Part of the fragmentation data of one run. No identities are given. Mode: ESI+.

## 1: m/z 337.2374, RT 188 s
mass/charge Abund
137.096 1.000
301.216 0.767
95.086 0.464
109.101 0.352
241.195 0.336
283.205 0.262
107.086 0.254
191.107 0.247
123.117 0.210
151.111 0.195
81.070 0.179
185.131 0.173
159.116 0.172
133.101 0.169
319.227 0.167
201.164 0.159
121.101 0.147
277.215 0.142
145.101 0.134
119.086 0.131
147.116 0.130
93.070 0.120

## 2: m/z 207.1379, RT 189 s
mass/charge Abund
95.086 1.000
123.081 0.943
161.132 0.567
123.044 0.543
149.096 0.469
119.086 0.388
189.127 0.360
207.138 0.345
107.086 0.286
147.117 0.230
121.101 0.210
147.080 0.210
67.055 0.206
105.070 0.187
133.101 0.176
165.127 0.157
184.969 0.125
85.065 0.123
93.070 0.116
69.034 0.110
95.050 0.108
109.102 0.103

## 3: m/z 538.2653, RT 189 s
mass/charge Abund
193.086 1.000
161.060 0.418
114.091 0.130
133.065 0.105
194.089 0.058
105.070 0.049
165.091 0.048
228.159 0.045
181.086 0.042
178.062 0.031
192.078 0.027
209.081 0.025

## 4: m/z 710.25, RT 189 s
mass/charge Abund
710.249 1.000
159.041 0.583
365.085 0.415
366.143 0.310
367.150 0.279
220.034 0.227
351.120 0.193
368.151 0.083
181.049 0.072
206.760 0.070
160.044 0.065
221.041 0.063
253.280 0.061
664.465 0.056
167.032 0.056
366.088 0.053
535.347 0.050
516.997 0.049
164.190 0.047

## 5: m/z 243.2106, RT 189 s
mass/charge Abund
243.210 1.000
187.148 0.355
173.132 0.283
95.086 0.267
159.117 0.256
147.117 0.256
81.070 0.246
119.086 0.235
107.086 0.227
161.132 0.208
201.163 0.208
145.101 0.207
105.070 0.200
149.132 0.186
163.148 0.176
133.101 0.170
121.101 0.157
135.117 0.155
109.101 0.125
131.085 0.122
93.070 0.120
97.101 0.103

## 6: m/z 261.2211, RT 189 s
mass/charge Abund
243.210 1.000
261.221 0.634
109.101 0.512
203.179 0.495
95.086 0.494
187.148 0.475
147.117 0.449
107.086 0.379
121.101 0.372
123.117 0.364
119.086 0.346
81.070 0.327
133.101 0.319
205.159 0.315
161.132 0.305
135.117 0.292
159.117 0.286
173.132 0.285
105.070 0.237
163.148 0.234
149.132 0.226
145.101 0.210

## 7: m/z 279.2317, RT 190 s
mass/charge Abund
243.210 1.000
109.101 0.882
93.070 0.812
95.086 0.527
149.023 0.508
107.086 0.394
187.148 0.378
137.096 0.360
69.070 0.345
135.117 0.318
119.086 0.283
81.070 0.276
147.116 0.272
261.221 0.257
149.132 0.234
133.101 0.233
173.132 0.228
105.070 0.214
121.101 0.206
163.148 0.205
159.117 0.189
201.163 0.187

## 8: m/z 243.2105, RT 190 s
mass/charge Abund
243.210 1.000
187.148 0.436
173.132 0.340
95.086 0.336
119.086 0.318
159.117 0.316
81.070 0.307
107.086 0.288
147.117 0.281
105.070 0.263
161.132 0.261
145.101 0.252
201.163 0.229
149.132 0.208
121.101 0.199
133.101 0.198
163.148 0.190
135.117 0.170
93.070 0.157
131.085 0.152
109.101 0.144
69.070 0.143

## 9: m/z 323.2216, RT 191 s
mass/charge Abund
145.101 1.000
81.070 0.923
95.086 0.817
121.101 0.764
119.086 0.683
163.112 0.589
107.086 0.439
137.096 0.439
269.190 0.426
227.179 0.419
133.101 0.417
105.070 0.412
93.070 0.406
109.101 0.380
135.117 0.348
159.117 0.335
131.086 0.334
157.101 0.302
171.117 0.297
85.065 0.270
147.117 0.268
149.096 0.255

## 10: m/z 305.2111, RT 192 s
mass/charge Abund
95.086 1.000
145.101 0.854
121.101 0.717
119.086 0.686
107.086 0.618
227.179 0.617
137.096 0.598
269.190 0.567
81.070 0.512
93.070 0.499
109.101 0.450
135.117 0.430
147.117 0.429
133.101 0.426
105.070 0.413
185.133 0.406
163.112 0.400
131.086 0.373
159.117 0.364
171.116 0.363
85.065 0.328
199.148 0.303

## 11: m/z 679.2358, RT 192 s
mass/charge Abund
679.234 1.000
159.041 0.362
335.075 0.183
367.151 0.168
366.144 0.134
351.120 0.125
190.024 0.091
664.209 0.033
111.088 0.024
352.123 0.021
651.703 0.021
160.045 0.020
114.091 0.020
490.545 0.019
209.165 0.018
332.764 0.017
63.054 0.017
102.072 0.017
197.849 0.016

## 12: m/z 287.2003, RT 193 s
mass/charge Abund
241.195 1.000
95.086 0.727
287.200 0.489
199.148 0.469
185.132 0.401
147.117 0.356
109.101 0.301
171.117 0.288
159.117 0.278
133.101 0.257
145.101 0.250
81.070 0.231
119.085 0.201
107.086 0.200
213.163 0.187
121.101 0.166
93.070 0.162
173.132 0.142
269.190 0.142
161.133 0.129
105.070 0.123
157.101 0.117

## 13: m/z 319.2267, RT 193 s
mass/charge Abund
187.148 1.000
319.226 0.554
95.086 0.546
107.086 0.510
145.101 0.493
159.116 0.463
301.215 0.444
133.101 0.397
81.070 0.380
109.101 0.379
119.086 0.364
147.117 0.362
121.101 0.359
93.070 0.290
171.116 0.290
135.116 0.284
97.065 0.274
199.148 0.239
131.085 0.236
185.133 0.230
283.205 0.132
105.070 0.132

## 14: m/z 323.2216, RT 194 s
mass/charge Abund
145.101 1.000
81.070 0.900
95.086 0.887
121.101 0.756
119.085 0.686
163.111 0.662
107.086 0.555
269.190 0.500
227.179 0.499
105.070 0.497
109.101 0.473
137.096 0.463
93.070 0.450
159.117 0.443
133.101 0.442
185.132 0.399
157.101 0.388
147.117 0.372
135.117 0.350
171.117 0.298
149.096 0.274
211.148 0.273

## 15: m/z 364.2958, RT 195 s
mass/charge Abund
60.056 1.000
93.070 0.430
107.086 0.395
212.175 0.241
85.065 0.218
364.294 0.176
135.117 0.158
194.165 0.120
72.056 0.088
95.086 0.086
109.101 0.077
81.070 0.070
79.055 0.069
97.065 0.052
91.054 0.045
346.285 0.044
67.055 0.042
69.070 0.038
83.050 0.034
83.086 0.027

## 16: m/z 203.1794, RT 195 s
mass/charge Abund
203.179 1.000
147.117 0.575
95.086 0.470
109.101 0.344
107.086 0.302
81.070 0.270
121.101 0.255
133.101 0.236
119.085 0.220
105.070 0.210
161.132 0.150
123.117 0.122
93.070 0.117
69.070 0.086
175.148 0.067
84.960 0.064
91.054 0.059
67.055 0.053
135.117 0.052
148.120 0.045
161.096 0.030
145.101 0.029

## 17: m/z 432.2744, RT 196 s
mass/charge Abund
432.274 1.000
124.112 0.219
273.148 0.185
291.159 0.058
142.122 0.043
414.263 0.034
122.096 0.031
358.201 0.023
274.152 0.020
342.205 0.017
255.138 0.016
217.086 0.011
219.101 0.011
203.107 0.010
125.116 0.009
140.107 0.008
235.097 0.007

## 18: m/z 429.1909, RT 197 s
mass/charge Abund
343.118 1.000
181.086 0.991
358.141 0.825
365.138 0.697
371.150 0.623
380.160 0.401
123.055 0.349
381.132 0.335
166.062 0.282
165.091 0.263
349.145 0.243
344.122 0.243
315.122 0.235
219.101 0.225
368.162 0.210
396.156 0.184
313.108 0.117
284.104 0.114
328.131 0.111
411.180 0.096
231.102 0.089
114.091 0.089

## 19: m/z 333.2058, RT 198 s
mass/charge Abund
315.195 1.000
95.086 0.716
297.186 0.479
111.117 0.347
205.086 0.306
333.204 0.302
109.101 0.263
81.070 0.221
107.086 0.211
69.070 0.190
145.101 0.176
219.102 0.125
133.101 0.109
185.133 0.109
131.086 0.105
151.111 0.100
93.070 0.097
316.197 0.091
159.116 0.091
149.096 0.086
269.153 0.085
55.055 0.080

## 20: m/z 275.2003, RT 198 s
mass/charge Abund
275.200 1.000
69.070 0.982
133.101 0.852
119.086 0.648
147.116 0.609
105.070 0.604
81.070 0.420
91.054 0.388
107.086 0.382
95.086 0.330
121.101 0.317
145.101 0.306
159.117 0.300
109.101 0.279
219.101 0.263
93.070 0.253
131.085 0.226
67.055 0.224
161.132 0.218
257.188 0.217
151.038 0.213
79.055 0.202

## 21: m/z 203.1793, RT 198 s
mass/charge Abund
203.179 1.000
147.117 0.741
95.086 0.646
109.101 0.412
133.101 0.383
107.086 0.347
105.070 0.340
119.086 0.325
81.070 0.305
121.101 0.275
161.132 0.269
84.960 0.152
93.070 0.122
123.117 0.120
175.148 0.102
69.070 0.092
145.100 0.088
135.117 0.085
67.055 0.072
91.054 0.070
161.096 0.069
143.085 0.067

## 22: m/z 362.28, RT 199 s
mass/charge Abund
151.112 1.000
362.280 0.635
60.056 0.582
107.086 0.581
109.065 0.578
93.070 0.479
81.070 0.449
210.160 0.441
69.034 0.393
123.117 0.297
133.101 0.284
109.101 0.233
344.269 0.222
194.165 0.200
135.117 0.196
105.070 0.176
95.050 0.154
95.086 0.147
123.080 0.134
79.055 0.127
97.065 0.106
72.056 0.105

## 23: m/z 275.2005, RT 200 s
mass/charge Abund
133.101 1.000
105.070 0.755
119.086 0.708
275.200 0.703
147.117 0.584
91.055 0.427
81.070 0.422
107.086 0.410
93.070 0.409
95.086 0.326
145.101 0.296
67.055 0.275
121.101 0.270
79.055 0.264
131.085 0.250
55.055 0.249
69.070 0.244
109.101 0.221
159.117 0.212
161.132 0.180
163.111 0.164
83.086 0.158

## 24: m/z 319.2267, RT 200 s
mass/charge Abund
301.216 1.000
177.127 0.869
95.086 0.669
199.148 0.594
283.205 0.568
243.174 0.509
319.226 0.503
107.086 0.496
109.101 0.492
121.101 0.459
145.101 0.428
159.117 0.406
203.143 0.406
119.086 0.388
217.159 0.382
93.070 0.374
185.133 0.319
163.112 0.294
81.070 0.291
147.117 0.290
133.101 0.284
255.210 0.271

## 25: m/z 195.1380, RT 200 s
mass/charge Abund
81.070 1.000
93.070 0.706
135.117 0.627
67.055 0.563
95.086 0.474
133.101 0.456
107.086 0.370
91.055 0.363
79.055 0.318
159.117 0.315
149.133 0.272
195.138 0.257
177.127 0.237
81.034 0.202
69.070 0.192
117.070 0.184
131.086 0.184
83.086 0.151
121.101 0.149
97.065 0.145
55.055 0.134
118.925 0.130

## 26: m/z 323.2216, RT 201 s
mass/charge Abund
145.101 1.000
203.143 0.315
105.070 0.204
119.086 0.197
161.132 0.190
185.132 0.170
147.116 0.160
151.112 0.143
107.086 0.136
163.112 0.133
95.086 0.131
133.101 0.129
135.117 0.124
81.070 0.122
211.148 0.122
121.101 0.113
109.101 0.107
93.070 0.100
173.133 0.081
143.086 0.080
159.117 0.054
131.086 0.053

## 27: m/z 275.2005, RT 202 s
mass/charge Abund
133.101 1.000
275.200 0.780
105.070 0.750
119.086 0.659
147.117 0.630
81.070 0.438
107.086 0.395
91.055 0.362
95.086 0.351
93.070 0.312
67.055 0.279
145.101 0.275
69.070 0.239
121.101 0.237
131.086 0.226
79.055 0.223
55.055 0.219
109.101 0.219
161.132 0.192
159.117 0.181
163.111 0.175
83.086 0.164

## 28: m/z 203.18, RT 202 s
mass/charge Abund
203.179 1.000
147.117 0.940
95.086 0.422
133.101 0.358
109.101 0.329
107.086 0.304
105.070 0.271
121.101 0.244
119.086 0.241
81.070 0.221
161.132 0.216
175.148 0.148
93.070 0.122
145.101 0.100
91.055 0.091
69.070 0.090
123.117 0.071
148.120 0.064
67.055 0.063
135.117 0.061
83.086 0.037
84.960 0.035

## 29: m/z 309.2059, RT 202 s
mass/charge Abund
121.101 1.000
227.179 0.659
245.190 0.398
203.179 0.275
119.086 0.253
95.086 0.224
145.101 0.220
171.117 0.205
85.065 0.187
81.070 0.169
107.086 0.168
157.101 0.158
273.185 0.130
137.096 0.127
201.163 0.098
135.117 0.096
185.132 0.096
131.085 0.092
93.070 0.090
231.174 0.087
109.101 0.081
147.116 0.074

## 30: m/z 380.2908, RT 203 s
mass/charge Abund
140.118 1.000
98.097 0.322
278.222 0.237
60.056 0.101
81.070 0.089
380.290 0.087
93.070 0.080
107.086 0.076
348.264 0.057
72.056 0.056
123.092 0.051
109.102 0.050
95.086 0.042
196.145 0.041
151.111 0.040
126.103 0.036
133.101 0.036
85.065 0.035
194.166 0.034
236.200 0.034
322.250 0.031
208.181 0.022

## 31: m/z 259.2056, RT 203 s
mass/charge Abund
241.195 1.000
259.205 0.967
95.086 0.585
185.132 0.488
107.086 0.464
159.117 0.413
81.070 0.413
119.085 0.372
147.116 0.364
145.101 0.364
133.101 0.364
201.164 0.363
135.117 0.351
109.101 0.351
175.148 0.340
121.101 0.334
93.070 0.333
199.148 0.307
105.070 0.280
149.132 0.277
157.101 0.227
161.132 0.221

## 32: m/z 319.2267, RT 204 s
mass/charge Abund
301.216 1.000
283.206 0.778
95.086 0.739
201.127 0.628
183.117 0.589
157.101 0.571
171.116 0.558
319.226 0.547
265.195 0.529
109.101 0.527
189.127 0.516
121.101 0.501
119.086 0.460
133.101 0.460
83.086 0.447
159.117 0.435
107.086 0.429
145.101 0.421
81.070 0.407
135.117 0.364
55.055 0.361
93.070 0.356

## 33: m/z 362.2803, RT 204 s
mass/charge Abund
151.112 1.000
107.086 0.611
109.065 0.528
60.056 0.500
93.070 0.468
210.160 0.330
69.034 0.326
362.280 0.297
81.070 0.293
123.117 0.254
133.101 0.190
109.101 0.184
97.065 0.113
95.086 0.104
105.070 0.098
123.080 0.086
212.176 0.083
79.055 0.080
95.050 0.078
72.056 0.077
135.117 0.068
67.055 0.066

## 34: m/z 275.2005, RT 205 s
mass/charge Abund
275.200 1.000
133.101 0.980
147.117 0.867
119.085 0.739
105.070 0.721
81.070 0.574
95.086 0.532
107.086 0.468
91.054 0.421
93.070 0.413
145.101 0.402
121.101 0.317
67.055 0.307
69.070 0.283
161.132 0.281
159.116 0.273
135.117 0.247
131.085 0.247
79.055 0.243
229.195 0.236
109.101 0.228
173.132 0.223

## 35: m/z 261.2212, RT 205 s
mass/charge Abund
261.221 1.000
95.086 0.976
243.210 0.708
149.132 0.574
135.117 0.516
123.117 0.453
81.070 0.440
147.117 0.431
109.101 0.428
121.101 0.424
107.086 0.342
187.148 0.333
173.132 0.322
161.132 0.308
93.070 0.267
133.101 0.239
131.049 0.230
119.086 0.227
201.163 0.210
163.148 0.208
159.117 0.201
97.101 0.185

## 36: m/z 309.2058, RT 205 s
mass/charge Abund
121.101 1.000
227.179 0.621
245.190 0.422
95.086 0.307
145.101 0.280
203.180 0.276
171.117 0.262
64.934 0.238
81.070 0.226
119.086 0.214
147.044 0.211
157.101 0.187
107.086 0.184
85.065 0.172
185.132 0.165
131.085 0.142
201.164 0.140
137.096 0.119
105.070 0.080
135.117 0.078
273.182 0.066
109.102 0.062

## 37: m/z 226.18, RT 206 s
mass/charge Abund
180.174 1.000
81.070 0.697
83.086 0.692
163.148 0.554
95.086 0.550
107.086 0.496
97.101 0.472
121.101 0.435
69.070 0.291
93.070 0.290
226.180 0.277
67.055 0.229
55.055 0.223
111.081 0.208
57.071 0.192
124.112 0.188
97.065 0.161
100.076 0.148
181.158 0.139
109.101 0.137
173.133 0.129
171.116 0.126

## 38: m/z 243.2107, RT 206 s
mass/charge Abund
243.210 1.000
147.117 0.378
187.148 0.361
95.086 0.336
173.132 0.291
161.132 0.279
149.132 0.206
159.117 0.195
133.101 0.194
109.101 0.190
135.117 0.189
81.070 0.184
145.101 0.180
119.086 0.156
201.164 0.146
107.086 0.139
121.101 0.137
105.070 0.133
131.085 0.088
69.070 0.087
93.070 0.080
163.148 0.068

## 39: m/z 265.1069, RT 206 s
mass/charge Abund
219.101 1.000
192.078 0.959
187.075 0.474
159.080 0.321
233.080 0.251
167.070 0.222
191.070 0.214
129.070 0.187
265.107 0.168
177.055 0.124
157.065 0.102
175.075 0.093
160.052 0.078
220.105 0.076
131.086 0.071
189.091 0.055
132.057 0.051
193.081 0.049
205.086 0.048
209.081 0.038
63.962 0.035
188.079 0.034

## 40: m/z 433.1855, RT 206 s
mass/charge Abund
167.070 1.000
333.133 0.938
181.086 0.671
195.065 0.472
234.088 0.435
218.094 0.381
249.112 0.379
334.136 0.336
107.049 0.260
219.101 0.252
261.111 0.231
175.075 0.212
217.086 0.177
221.117 0.143
189.091 0.129
192.078 0.123
207.102 0.120
181.050 0.117
166.062 0.116
265.107 0.115
233.081 0.114
233.116 0.113

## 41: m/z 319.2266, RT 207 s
mass/charge Abund
301.216 1.000
177.127 0.845
137.096 0.829
283.205 0.789
95.086 0.786
109.101 0.646
107.086 0.629
319.226 0.614
199.148 0.532
145.101 0.505
243.174 0.491
121.101 0.463
159.117 0.455
93.070 0.448
217.159 0.435
119.086 0.405
133.101 0.404
81.070 0.377
185.133 0.342
203.143 0.333
105.070 0.324
151.112 0.316

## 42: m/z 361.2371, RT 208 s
mass/charge Abund
361.234 1.000
95.086 0.601
107.086 0.545
93.070 0.503
133.101 0.488
283.205 0.429
105.070 0.417
81.070 0.414
145.101 0.405
159.116 0.381
109.101 0.368
121.101 0.353
171.117 0.338
265.194 0.338
119.086 0.333
147.117 0.312
131.085 0.284
199.147 0.257
183.116 0.241
151.112 0.237
209.132 0.228
225.163 0.227

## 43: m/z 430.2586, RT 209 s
mass/charge Abund
354.206 1.000
124.112 0.718
398.232 0.594
300.159 0.304
213.091 0.263
412.247 0.188
122.096 0.169
271.132 0.154
355.209 0.126
142.122 0.099
399.235 0.081
257.117 0.073
343.216 0.067
326.212 0.066
165.091 0.057
430.260 0.056
342.205 0.055
229.122 0.052
80.050 0.045
358.200 0.045
413.252 0.042
255.138 0.042

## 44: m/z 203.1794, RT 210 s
mass/charge Abund
203.179 1.000
147.117 0.822
95.086 0.634
109.101 0.506
119.086 0.450
105.070 0.373
133.101 0.370
107.086 0.325
81.070 0.297
161.132 0.266
121.101 0.256
93.070 0.231
84.960 0.147
69.070 0.117
123.117 0.110
145.101 0.107
91.055 0.106
157.101 0.085
143.085 0.075
67.055 0.073
175.148 0.073
161.096 0.070

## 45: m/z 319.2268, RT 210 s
mass/charge Abund
137.096 1.000
95.086 0.537
109.101 0.454
107.086 0.443
319.226 0.442
283.205 0.378
151.112 0.328
301.215 0.319
81.070 0.317
121.101 0.292
145.101 0.277
93.070 0.274
123.117 0.268
159.116 0.259
133.101 0.243
119.085 0.217
147.117 0.213
131.086 0.202
272.208 0.194
149.096 0.192
173.132 0.187
171.116 0.186

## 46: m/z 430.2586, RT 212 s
mass/charge Abund
430.258 1.000
124.112 0.346
358.201 0.307
289.143 0.185
354.205 0.147
217.086 0.138
64.082 0.136
300.160 0.129
398.231 0.097
412.249 0.056
122.096 0.048
165.091 0.048
271.134 0.043
213.090 0.022
343.214 0.018
301.163 0.016
167.071 0.016
314.176 0.015
69.070 0.014
55.055 0.014
359.206 0.013
226.779 0.012

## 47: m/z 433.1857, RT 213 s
mass/charge Abund
167.070 1.000
333.133 0.557
181.086 0.519
219.101 0.457
187.075 0.275
195.065 0.254
249.112 0.189
175.075 0.182
265.106 0.174
235.096 0.167
334.137 0.167
206.093 0.164
247.096 0.154
234.088 0.148
192.078 0.148
233.117 0.144
166.062 0.143
218.093 0.139
191.070 0.137
207.101 0.125
261.112 0.118
181.050 0.117

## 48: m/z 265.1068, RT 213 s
mass/charge Abund
219.101 1.000
187.075 0.514
192.078 0.506
177.054 0.378
191.070 0.226
159.080 0.207
167.070 0.147
265.107 0.138
220.105 0.078
205.086 0.077
175.075 0.072
233.080 0.068
129.070 0.055
188.079 0.045
157.065 0.044
204.078 0.044
189.091 0.042
161.096 0.039
209.081 0.031
131.086 0.031
193.081 0.031
247.096 0.030

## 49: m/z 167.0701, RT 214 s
mass/charge Abund
167.070 1.000
152.047 0.368
134.036 0.192
107.049 0.105
124.052 0.091
149.132 0.085
139.075 0.081
106.042 0.078
79.055 0.070
83.086 0.068
69.070 0.060
81.070 0.048
123.044 0.037
107.086 0.034
115.964 0.030
93.070 0.029
151.039 0.028
63.959 0.026
111.081 0.026
67.055 0.024
117.960 0.022
105.034 0.021

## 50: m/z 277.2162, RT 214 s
mass/charge Abund
93.070 1.000
107.086 0.719
81.070 0.656
277.216 0.616
95.086 0.596
67.055 0.549
135.117 0.518
79.055 0.482
121.101 0.442
109.101 0.352
71.086 0.332
147.117 0.318
111.081 0.314
133.101 0.312
149.132 0.307
69.070 0.302
119.086 0.298
55.055 0.285
83.086 0.277
105.070 0.266
91.054 0.233
97.065 0.225

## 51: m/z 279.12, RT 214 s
mass/charge Abund
206.094 1.000
233.117 0.840
191.070 0.355
203.106 0.289
248.104 0.252
205.086 0.231
202.099 0.215
279.122 0.182
181.086 0.124
218.094 0.072
207.097 0.060
234.120 0.056
149.023 0.049
93.070 0.049
175.076 0.044
107.086 0.041
81.070 0.040
67.055 0.038
95.086 0.036
219.065 0.035
108.089 0.031
94.074 0.030

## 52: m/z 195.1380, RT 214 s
mass/charge Abund
81.070 1.000
93.070 0.676
135.117 0.591
67.055 0.493
95.086 0.428
133.101 0.386
107.086 0.331
91.055 0.296
79.055 0.290
149.132 0.258
159.117 0.245
195.138 0.200
81.034 0.195
177.127 0.152
117.070 0.151
69.070 0.148
131.085 0.147
83.050 0.137
83.086 0.136
97.065 0.128
121.101 0.102
55.055 0.097

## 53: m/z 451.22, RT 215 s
mass/charge Abund
167.070 1.000
181.086 0.550
219.101 0.289
265.107 0.227
166.062 0.207
168.074 0.141
279.122 0.134
187.075 0.117
233.117 0.116
182.089 0.110
206.093 0.109
192.078 0.096
229.011 0.088
191.070 0.073
266.110 0.067
220.105 0.066
177.054 0.052
181.051 0.046
139.075 0.046
207.099 0.045
248.103 0.044
205.086 0.044

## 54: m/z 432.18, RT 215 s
mass/charge Abund
333.133 1.000
181.086 0.928
167.070 0.872
195.065 0.317
219.101 0.310
181.050 0.290
166.062 0.218
233.117 0.217
235.096 0.216
207.101 0.193
187.075 0.193
203.070 0.185
247.096 0.164
175.075 0.162
206.094 0.158
191.070 0.147
205.086 0.142
344.125 0.142
161.060 0.135
329.101 0.135
176.083 0.118
192.078 0.118

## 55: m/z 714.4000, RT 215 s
mass/charge Abund
267.067 1.000
349.146 0.534
285.078 0.360
367.156 0.278
245.047 0.272
64.009 0.104
257.083 0.095
266.058 0.089
271.062 0.063
229.052 0.057
284.071 0.046
265.073 0.046
332.144 0.041
350.149 0.038
268.070 0.038
64.005 0.023

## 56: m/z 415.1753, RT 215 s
mass/charge Abund
329.102 1.000
344.125 0.598
167.070 0.395
181.086 0.394
351.122 0.249
231.101 0.226
357.133 0.195
217.086 0.194
366.146 0.161
107.049 0.147
166.062 0.146
330.106 0.146
202.099 0.140
367.116 0.128
306.125 0.093
314.115 0.093
219.101 0.084
291.100 0.081
354.145 0.081
345.130 0.080
187.075 0.078
301.107 0.077

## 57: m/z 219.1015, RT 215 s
mass/charge Abund
188.083 1.000
204.078 0.506
145.065 0.239
219.101 0.233
189.055 0.172
189.089 0.131
159.080 0.088
173.059 0.062
205.081 0.042
174.067 0.029
144.057 0.021
172.052 0.020

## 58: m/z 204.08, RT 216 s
mass/charge Abund
189.055 1.000
204.078 0.209
145.065 0.197
173.060 0.105
190.059 0.080
117.070 0.078
161.060 0.065
143.049 0.056
155.060 0.033
115.054 0.030
157.028 0.023
147.117 0.021

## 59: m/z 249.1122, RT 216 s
mass/charge Abund
204.078 1.000
188.083 0.906
231.101 0.562
219.101 0.491
145.065 0.161
189.090 0.160
189.054 0.104
159.080 0.085
218.094 0.081
205.082 0.066
232.105 0.058
81.034 0.046
220.105 0.045
187.075 0.040
198.067 0.035
173.060 0.034
161.096 0.032
216.077 0.031
249.112 0.028
161.059 0.024
201.054 0.024

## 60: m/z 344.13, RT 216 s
mass/charge Abund
329.102 1.000
313.034 0.337
330.037 0.297
241.086 0.200
283.096 0.190
301.107 0.172
286.083 0.140
269.080 0.091
330.102 0.088
344.125 0.070
300.099 0.060
314.078 0.043
285.075 0.043
270.088 0.042
285.039 0.040
329.031 0.035
315.013 0.032
311.091 0.030
268.073 0.029
301.035 0.023
299.091 0.023
315.085 0.022

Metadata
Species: Euphorbiaceae
Mass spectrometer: Q-Exactive Plus
Preparation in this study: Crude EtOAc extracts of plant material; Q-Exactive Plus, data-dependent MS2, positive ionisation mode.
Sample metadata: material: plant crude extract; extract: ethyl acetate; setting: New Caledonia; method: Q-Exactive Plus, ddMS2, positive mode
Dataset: New Caledonian Euphorbiaceae part1
Accession: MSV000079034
